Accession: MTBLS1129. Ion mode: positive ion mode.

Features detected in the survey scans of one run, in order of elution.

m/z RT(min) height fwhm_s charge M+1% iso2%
824.551 8.15 5.7e3 10 - - -
814.563 8.15 5.0e3 4 - - -
670.419 8.15 4.9e3 24 - - -
598.488 8.15 4.2e3 3 - - -
643.253 8.15 4.1e3 11 1 38 -
651.565 8.15 1.1e4 3 1 43 -
158.153 8.15 4.5e3 73 - - -
471.327 8.16 3.8e3 2 - - -
494.316 8.17 1.1e4 27 - - -
236.073 8.17 7.4e3 2 - - -
559.413 8.17 4.5e3 2 - - -
220.023 8.18 4.9e3 8 - - -
554.461 8.18 4.4e3 3 1 35 -
548.405 8.18 8.0e3 6 1 33 -
719.627 8.18 5.7e3 4 1 51 -
612.434 8.19 1.4e4 4 1 35 -
512.502 8.19 1.2e4 5 - - -
515.384 8.19 4.8e3 2 - - -
218.151 8.19 4.4e3 2 - - -
365.299 8.19 7.0e3 3 1 25 -
197.172 8.20 2.6e4 92 - - -
510.433 8.20 4.0e3 3 - - -
383.203 8.20 1.5e4 25 1 19 -
623.452 8.20 4.5e3 3 2 72 -
513.505 8.20 4.0e3 5 - - -
590.452 8.21 1.7e4 4 1 32 -
731.527 8.21 5.5e3 6 - - -
601.442 8.21 4.7e3 4 2 76 -
280.098 8.21 4.5e3 1 - - -
310.309 8.21 3.6e4 4 - - -
744.562 8.21 5.7e3 11 - - -
604.433 8.21 3.8e3 11 - - -
603.914 8.22 4.1e3 3 - - -
351.288 8.22 3.8e3 2 - - -
451.312 8.23 2.0e4 3 1 22 -
421.227 8.23 4.8e3 3 1 23 -
194.153 8.23 2.1e4 115 1 14 -
762.586 8.23 6.4e3 9 - - -
579.425 8.23 6.3e3 3 2 65 -
581.902 8.24 4.3e3 3 - - -
471.335 8.24 3.8e3 3 - - -
471.328 8.25 4.6e3 11 - - -
730.534 8.25 1.6e4 11 - - -
557.410 8.25 5.9e3 3 2 75 -
220.026 8.25 5.4e3 5 - - -
559.890 8.25 4.9e3 3 - - -
568.564 8.25 4.7e3 5 1 42 -
280.095 8.26 5.3e3 16 - - -
399.251 8.26 4.3e3 14 - - -
537.877 8.27 4.9e3 2 1 29 -
535.401 8.28 7.2e3 2 2 60 -
336.326 8.29 1.6e4 3 1 23 -
516.379 8.29 6.9e3 3 - - -
515.864 8.29 5.0e3 3 1 20 -
218.148 8.29 4.1e3 8 - - -
513.384 8.30 5.7e3 3 2 59 -
568.425 8.30 3.5e4 3 1 36 7
538.338 8.30 7.2e3 3 - - -
359.239 8.31 9.0e3 40 1 19 -
428.335 8.31 8.2e3 18 - - -
189.113 8.31 4.6e3 105 - - -
508.580 8.31 4.4e3 5 1 38 -
354.284 8.31 8.7e3 81 - - -
491.370 8.31 4.8e3 3 2 49 -
230.141 8.31 4.7e3 12 - - -
493.852 8.32 4.2e3 3 - - -
472.359 8.32 8.0e3 24 - - -
236.073 8.33 7.3e3 4 - - -
778.532 8.33 1.7e4 9 - - -
247.167 8.33 6.5e3 21 - - -
190.107 8.33 3.8e3 59 - - -
248.055 8.34 4.1e3 4 - - -
136.021 8.34 6.5e3 171 - - -
280.098 8.34 4.7e3 4 - - -
538.342 8.35 6.8e3 23 - - -
229.139 8.35 1.2e4 23 - - -
445.338 8.36 4.0e3 2 - - -
341.303 8.37 1.5e4 3 1 19 -
312.090 8.37 7.3e3 4 1 21 23
248.059 8.37 4.7e3 9 - - -
425.214 8.38 1.4e4 39 - - -
686.435 8.38 7.9e3 13 1 23 -
371.099 8.38 4.7e3 3 1 39 32
762.584 8.38 4.3e3 4 - - -
633.148 8.39 1.0e4 3 1 56 39
355.068 8.39 4.7e3 3 1 30 -
685.433 8.40 1.8e4 13 - - -
284.292 8.41 4.3e3 3 - - -
299.138 8.42 7.6e3 3 1 20 -
744.564 8.42 5.3e3 5 - - -
784.571 8.43 1.1e4 13 - - -
247.163 8.43 5.7e3 3 - - -
220.023 8.43 5.7e3 13 - - -
820.610 8.43 3.8e3 2 - - -
708.505 8.44 3.1e4 15 1 40 10
807.567 8.44 5.4e3 13 - - -
663.450 8.44 3.1e4 12 - - -
218.148 8.44 4.2e3 6 - - -
776.584 8.45 8.3e3 2 - - -
607.388 8.45 4.5e3 14 1 44 -
220.026 8.45 6.1e3 4 - - -
889.521 8.45 4.0e3 26 1 45 -
582.369 8.46 4.2e3 15 - - -
732.554 8.47 1.4e4 4 1 36 -
118.122 8.47 9.3e3 20 - - -
737.516 8.47 6.1e3 4 1 44 -
229.142 8.47 1.1e4 3 - - -
744.554 8.47 3.8e3 12 - - -
688.534 8.48 2.1e4 4 1 37 -
693.488 8.48 1.1e4 4 1 40 -
261.130 8.49 1.1e4 50 - - -
644.507 8.50 2.5e4 4 1 33 -
638.605 8.50 1.9e4 4 1 44 -
649.462 8.50 1.8e4 4 1 34 9
220.023 8.50 6.1e3 2 - - -
639.607 8.50 8.4e3 3 - - -
284.296 8.51 2.5e4 2 - - -
209.201 8.51 2.3e4 2 - - -
332.334 8.51 1.9e4 2 - - -
312.329 8.51 1.3e4 2 - - -
316.931 8.51 9.0e3 2 - - -
280.096 8.51 8.8e3 9 - - -
382.312 8.51 4.4e3 4 - - -
339.348 8.51 4.1e3 2 - - -
217.104 8.51 1.2e4 43 - - -
605.437 8.52 3.6e4 4 1 32 -
600.482 8.52 2.5e4 4 1 37 7
556.454 8.52 2.2e4 4 1 37 7
427.303 8.52 7.4e3 80 - - -
149.082 8.52 6.4e3 50 - - -
628.515 8.52 4.4e3 4 - - -
271.154 8.52 4.1e3 9 - - -
517.384 8.52 3.4e4 4 1 28 -
473.360 8.52 1.6e4 4 - - -
512.428 8.52 8.4e3 3 1 31 -
584.484 8.52 7.8e3 4 1 37 -
230.138 8.52 4.3e3 3 - - -
540.460 8.53 8.8e3 4 1 38 12
471.327 8.53 3.8e3 3 - - -
832.565 8.54 3.8e3 2 - - -
218.151 8.55 3.8e3 5 - - -
230.141 8.56 4.5e3 2 - - -
261.133 8.58 1.1e4 5 - - -
149.023 8.59 1.9e4 4 - - -
429.242 8.59 1.0e4 4 1 25 14
220.026 8.59 7.0e3 6 1 15 -
413.474 8.59 3.1e4 3 1 8 -
429.237 8.59 9.8e3 4 1 26 15
167.035 8.59 4.9e3 3 - - -
121.028 8.59 4.8e3 4 - - -
778.525 8.59 4.3e3 2 - - -
166.105 8.60 9.1e3 39 - - -
230.138 8.61 4.1e3 4 - - -
236.073 8.61 6.8e3 3 1 13 -
788.618 8.63 4.6e3 2 - - -
550.628 8.64 2.3e4 4 1 36 -
261.130 8.64 1.1e4 6 - - -
401.340 8.64 6.8e3 3 1 34 -
778.533 8.64 5.3e3 6 - - -
766.565 8.64 4.6e3 8 - - -
459.302 8.66 1.1e4 3 1 27 -
481.283 8.66 5.4e3 3 1 34 -
403.235 8.66 5.2e3 4 - - -
807.566 8.66 5.1e3 13 - - -
504.359 8.67 4.5e3 5 1 38 -
234.040 8.67 2.3e4 151 - - -
754.531 8.69 4.2e3 28 1 41 -
766.571 8.69 4.2e3 3 - - -
261.133 8.71 1.0e4 4 - - -
220.023 8.71 6.4e3 3 - - -
229.142 8.71 1.0e4 10 - - -
784.577 8.72 1.3e4 22 1 36 -
229.139 8.73 1.0e4 4 - - -
321.314 8.75 1.3e4 3 1 24 -
450.287 8.75 3.9e3 13 - - -
220.026 8.76 6.6e3 2 - - -
217.107 8.78 9.9e3 4 - - -
261.130 8.78 9.0e3 3 - - -
664.462 8.78 3.8e3 4 - - -
732.549 8.80 7.9e3 17 1 42 -
220.023 8.80 6.3e3 15 - - -
261.130 8.82 8.7e3 22 - - -
312.325 8.83 1.4e4 4 1 22 -
441.296 8.87 8.6e3 7 1 25 -
419.315 8.87 4.5e3 6 1 28 -
520.507 8.87 2.1e4 8 1 38 -
560.498 8.87 1.5e4 7 1 33 -
236.070 8.92 4.1e3 14 - - -
732.546 8.97 5.5e3 2 1 43 -
284.294 9.00 2.6e4 3 - - -
209.201 9.00 2.3e4 3 - - -
332.334 9.00 2.0e4 2 - - -
312.324 9.00 1.3e4 2 1 22 -
310.311 9.00 1.1e4 1 - - -
316.934 9.00 1.1e4 1 - - -
141.000 9.00 8.2e3 2 - - -
167.992 9.00 7.8e3 1 - - -
212.070 9.00 7.7e3 1 - - -
149.931 9.01 2.2e4 67 - - -
359.244 9.01 5.5e3 6 - - -
147.931 9.02 2.2e4 69 - - -
357.137 9.02 4.0e3 42 - - -
806.565 9.03 4.7e3 2 - - -
732.550 9.04 6.5e3 21 1 53 -
806.559 9.04 4.8e3 12 - - -
248.055 9.07 4.0e3 6 - - -
220.026 9.08 6.3e3 10 - - -
781.550 9.11 5.6e3 51 - - -
158.027 9.11 4.8e3 27 - - -
102.091 9.11 4.1e3 40 - - -
785.587 9.13 4.0e3 12 - - -
758.565 9.13 2.1e4 42 - - -
759.569 9.15 9.0e3 41 - - -
413.262 9.16 3.8e3 3 - - -
780.547 9.18 1.2e4 56 - - -
359.243 9.18 3.9e3 3 - - -
220.023 9.21 5.7e3 6 - - -
261.133 9.21 7.6e3 3 1 16 -
736.529 9.21 5.1e3 4 1 40 13
359.244 9.24 4.2e3 2 - - -
236.070 9.24 3.9e3 8 - - -
279.096 9.25 1.0e4 3 - - -
229.142 9.26 8.0e3 15 - - -
806.563 9.26 4.7e3 44 - - -
760.581 9.26 4.6e3 4 - - -
581.361 9.33 5.1e3 3 - - -
720.534 9.35 4.1e3 5 1 45 13
229.139 9.43 8.7e3 2 - - -
220.026 9.44 5.5e3 6 - - -
429.371 9.45 1.4e4 3 1 32 -
248.059 9.45 3.9e3 2 - - -
261.133 9.47 9.7e3 3 - - -
236.070 9.47 4.1e3 3 - - -
359.244 9.48 4.6e3 2 - - -
229.142 9.49 9.4e3 4 - - -
209.202 9.50 2.3e4 2 - - -
332.333 9.50 1.8e4 2 - - -
141.001 9.50 1.3e4 2 - - -
310.312 9.50 1.2e4 2 - - -
167.994 9.50 7.7e3 2 - - -
316.931 9.50 7.2e3 2 - - -
339.346 9.50 4.0e3 2 - - -
229.139 9.51 1.0e4 5 - - -
359.237 9.51 6.0e3 14 - - -
220.023 9.51 5.5e3 4 - - -
158.029 9.51 4.9e3 2 - - -
625.389 9.51 4.3e3 25 - - -
759.569 9.52 5.5e3 11 - - -
123.092 9.59 1.5e4 146 - - -
220.026 9.59 5.7e3 6 - - -
620.435 9.60 4.3e3 12 - - -
236.070 9.60 4.9e3 6 - - -
189.115 9.63 3.8e3 16 - - -
759.570 9.64 3.8e3 14 - - -
220.023 9.65 5.7e3 4 - - -
109.076 9.70 7.1e3 171 - - -
220.023 9.71 5.6e3 6 - - -
488.358 9.74 5.4e3 13 - - -
357.137 9.75 3.9e3 38 - - -
261.130 9.81 1.2e4 56 - - -
220.026 9.81 6.2e3 3 - - -
488.355 9.81 4.7e3 5 - - -
189.113 9.82 4.0e3 45 - - -
229.142 9.88 9.5e3 4 - - -
416.364 9.88 6.8e3 6 1 29 -
738.544 9.91 6.4e3 6 - - -
220.023 9.91 5.6e3 10 - - -
229.139 9.95 9.5e3 6 - - -
236.073 9.97 5.4e3 3 1 15 -
209.202 10.00 2.3e4 2 - - -
332.333 10.00 1.7e4 3 - - -
141.000 10.00 1.2e4 1 - - -
212.069 10.00 8.0e3 2 - - -
310.309 10.00 7.8e3 1 - - -
217.104 10.01 1.5e4 94 - - -
532.382 10.01 7.2e3 65 - - -
124.202 10.01 6.7e3 99 - - -
137.107 10.01 5.4e3 143 - - -
722.555 10.08 1.1e4 3 1 45 14
722.548 10.09 1.2e4 6 1 41 13
261.133 10.10 1.1e4 3 - - -
558.485 10.14 2.8e4 4 1 35 8
518.492 10.14 1.8e4 5 1 36 9
492.476 10.14 4.3e3 5 - - -
247.167 10.15 3.8e3 7 - - -
620.435 10.16 4.3e3 36 - - -
229.142 10.16 1.1e4 12 - - -
429.373 10.20 3.1e4 4 - - -
430.378 10.20 1.8e4 5 1 23 4
494.316 10.21 4.0e3 36 - - -
229.139 10.23 1.1e4 7 - - -
220.026 10.23 6.0e3 16 - - -
488.357 10.23 5.2e3 26 - - -
236.073 10.27 5.8e3 3 - - -
236.073 10.36 6.4e3 4 - - -
158.027 10.37 4.4e3 63 - - -
236.070 10.40 6.8e3 14 - - -
226.952 10.41 6.7e3 29 - - -
220.023 10.43 5.4e3 4 - - -
538.341 10.49 3.8e3 8 1 30 -
140.999 10.50 1.3e4 2 - - -
338.343 10.50 1.2e4 1 - - -
393.212 10.50 9.3e3 1 - - -
310.306 10.50 5.2e3 2 - - -
111.091 10.51 1.6e4 4 1 11 -
150.102 10.51 7.8e3 17 - - -
724.567 10.51 2.0e4 5 - - -
663.495 10.51 5.7e3 7 1 50 -
406.326 10.52 3.8e3 4 1 26 -
97.076 10.53 9.6e3 5 - - -
102.128 10.55 2.3e4 6 1 8 -
149.082 10.55 5.1e3 18 - - -
316.928 10.57 4.3e3 2 - - -
147.105 10.58 3.4e4 2 - - -
106.059 10.58 2.6e4 1 - - -
361.234 10.58 2.4e4 3 1 19 -
229.142 10.58 1.4e4 3 - - -
149.931 10.58 1.3e4 2 - - -
121.966 10.58 1.3e4 2 - - -
185.114 10.58 1.2e4 4 - - -
326.877 10.58 7.3e3 3 - - -
425.214 10.58 7.2e3 2 1 24 -
441.296 10.58 5.7e3 3 - - -
177.111 10.58 5.0e3 6 - - -
204.122 10.58 4.9e3 7 - - -
62.931 10.58 3.9e3 2 - - -
337.104 10.58 3.9e3 3 1 24 -
125.086 10.58 3.1e4 6 - - -
158.963 10.58 3.1e4 3 - - -
118.122 10.58 2.7e4 6 - - -
669.418 10.58 2.5e4 2 - - -
217.104 10.58 1.9e4 4 - - -
359.240 10.58 1.9e4 3 1 17 -
166.107 10.58 1.7e4 6 - - -
148.086 10.58 1.4e4 3 - - -
713.439 10.58 1.1e4 2 1 32 -
138.103 10.58 1.0e4 8 - - -
532.382 10.58 8.8e3 5 1 29 -
189.114 10.58 7.9e3 5 - - -
463.216 10.58 7.2e3 2 - - -
447.903 10.58 6.7e3 2 - - -
162.102 10.58 6.1e3 6 - - -
191.128 10.58 4.8e3 2 - - -
421.210 10.58 4.7e3 1 - - -
576.410 10.59 1.1e4 3 - - -
620.434 10.59 8.5e3 3 1 35 -
213.111 10.59 4.7e3 2 - - -
610.182 10.59 4.5e3 2 1 48 -
877.571 10.59 3.7e4 1 - - -
896.536 10.59 2.8e4 1 1 36 -
666.477 10.59 1.7e4 2 - - -
804.838 10.59 1.3e4 1 - - -
922.555 10.59 1.0e4 2 - - -
745.480 10.59 9.0e3 2 - - -
352.894 10.59 3.9e3 2 - - -
764.546 10.60 3.5e4 2 1 41 -
797.514 10.60 2.4e4 2 - - -
721.471 10.60 1.8e4 3 - - -
437.234 10.60 1.7e4 2 - - -
858.589 10.60 1.6e4 2 - - -
723.496 10.60 1.6e4 2 - - -
818.590 10.60 1.4e4 3 - - -
866.510 10.60 1.1e4 3 - - -
783.070 10.60 9.7e3 2 - - -
860.614 10.60 8.4e3 2 - - -
859.611 10.60 5.6e3 2 - - -
198.939 10.60 3.6e4 2 - - -
474.833 10.60 3.6e4 1 - - -
842.517 10.60 3.5e4 2 1 37 -
273.917 10.60 3.3e4 1 - - -
844.526 10.60 2.8e4 2 1 26 57
385.902 10.60 2.4e4 1 - - -
494.808 10.60 2.2e4 1 - - -
777.545 10.60 1.8e4 1 - - -
751.049 10.60 1.8e4 1 - - -
392.282 10.60 1.7e4 2 - - -
328.900 10.60 1.6e4 2 - - -
868.529 10.60 1.6e4 2 - - -
743.589 10.60 1.6e4 1 - - -
767.549 10.60 1.4e4 1 - - -
792.055 10.60 1.4e4 2 - - -
218.911 10.60 1.4e4 2 - - -
776.546 10.60 1.3e4 1 - - -
216.947 10.60 1.2e4 2 - - -
800.624 10.60 1.2e4 2 - - -
772.056 10.60 1.1e4 1 - - -
385.277 10.60 1.0e4 2 - - -
763.049 10.60 9.9e3 1 - - -
544.335 10.60 9.5e3 3 - - -
336.222 10.60 8.9e3 2 - - -
360.220 10.60 8.6e3 2 - - -
339.286 10.60 7.6e3 3 - - -
738.526 10.60 7.5e3 2 - - -
800.514 10.60 7.3e3 2 - - -
408.789 10.60 4.8e3 3 - - -
702.537 10.61 3.0e4 2 - - -
321.210 10.61 2.9e4 2 1 21 -
403.771 10.61 2.5e4 2 - - -
464.747 10.61 2.5e4 2 2 48 -
689.558 10.61 2.5e4 2 1 45 -
